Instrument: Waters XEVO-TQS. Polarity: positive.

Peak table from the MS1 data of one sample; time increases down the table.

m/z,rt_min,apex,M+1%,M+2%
270.034,15.63,3.3e6,-,-
367.147,15.63,2.1e6,-,-
252.621,15.63,1.8e6,-,-
124.259,15.63,1.8e6,-,-
250.509,15.63,1.7e6,-,-
270.354,15.63,1.4e6,-,-
225.029,15.63,1.2e6,-,-
225.093,15.63,1.1e6,-,-
421.688,15.63,8.9e5,-,-
267.858,15.68,3.2e6,-,-
272.083,15.68,1.8e6,-,-
366.635,15.68,1.6e6,-,-
268.882,15.68,1.4e6,-,-
313.566,15.68,1.3e6,-,-
311.710,15.68,1.2e6,-,-
252.557,15.68,1.1e6,-,-
269.906,15.73,3.7e6,-,-
269.714,15.73,3.6e6,-,-
269.586,15.73,2.6e6,-,-
253.133,15.73,1.4e6,-,-
162.161,15.78,2.3e6,-,-
251.277,15.78,1.8e6,-,-
179.447,15.78,1.7e6,-,-
224.965,15.78,1.4e6,-,-
336.996,15.78,1.1e6,-,-
267.986,15.84,4.0e6,-,-
269.650,15.84,3.0e6,-,-
270.226,15.84,2.7e6,-,-
269.842,15.89,3.8e6,-,-
267.602,15.89,2.9e6,-,-
269.458,15.89,1.7e6,-,-
313.822,15.89,1.5e6,-,-
222.916,15.89,1.2e6,-,-
267.666,15.94,3.7e6,-,-
270.098,15.94,3.1e6,-,-
313.694,15.94,1.3e6,-,-
224.837,15.94,1.1e6,-,-
223.044,16.00,9.6e5,-,-
367.211,16.05,1.4e6,-,-
395.186,16.05,1.1e6,-,-
223.237,16.05,9.9e5,-,-
267.922,16.10,4.0e6,-,-
550.736,16.15,2.8e6,-,-
252.621,16.15,1.2e6,-,-
268.306,16.21,2.3e6,-,-
269.522,16.21,2.2e6,-,-
721.511,16.21,1.5e6,-,-
782.445,16.21,1.3e6,-,-
179.126,16.26,4.2e6,-,-
796.527,16.36,4.0e6,-,-
796.207,16.36,3.8e6,-,-
796.655,16.36,3.7e6,-,-
796.847,16.36,3.5e6,-,-
796.591,16.36,3.3e6,-,-
796.719,16.36,3.2e6,-,-
811.440,16.36,2.6e6,-,-
810.288,16.42,4.7e6,-,-
810.608,16.42,4.4e6,-,-
810.544,16.42,4.2e6,-,-
354.152,16.42,3.9e6,-,-
796.463,16.42,3.7e6,-,-
796.399,16.42,3.5e6,-,-
810.864,16.42,3.4e6,-,-
796.271,16.42,3.4e6,-,-
810.800,16.42,3.4e6,-,-
359.082,16.42,3.3e6,-,-
250.957,16.42,3.2e6,-,-
811.312,16.42,2.9e6,-,-
810.992,16.42,2.8e6,-,-
358.953,16.47,4.7e6,-,-
810.416,16.47,4.7e6,-,-
810.672,16.47,4.4e6,-,-
825.201,16.47,4.3e6,-,-
825.585,16.47,4.2e6,-,-
824.881,16.47,3.9e6,-,-
359.018,16.47,3.8e6,-,-
358.890,16.47,3.7e6,-,-
358.761,16.47,3.6e6,-,-
796.335,16.47,3.6e6,-,-
55.881,16.47,3.4e6,-,-
551.248,16.47,3.3e6,-,-
359.146,16.47,3.3e6,-,-
810.224,16.47,3.1e6,-,-
359.274,16.47,3.1e6,-,-
550.608,16.47,3.0e6,-,-
811.248,16.47,3.0e6,-,-
551.568,16.47,2.9e6,-,-
551.312,16.47,2.9e6,-,-
824.177,16.52,4.2e6,-,-
121.698,16.52,3.9e6,-,-
825.521,16.52,3.3e6,-,-
407.989,16.52,3.3e6,-,-
408.309,16.52,3.2e6,-,-
359.210,16.52,3.2e6,-,-
407.797,16.52,3.1e6,-,-
82.900,16.52,3.0e6,-,-
434.938,16.52,2.7e6,-,-
551.376,16.52,2.6e6,-,-
408.053,16.58,4.3e6,-,-
408.117,16.58,3.7e6,-,-
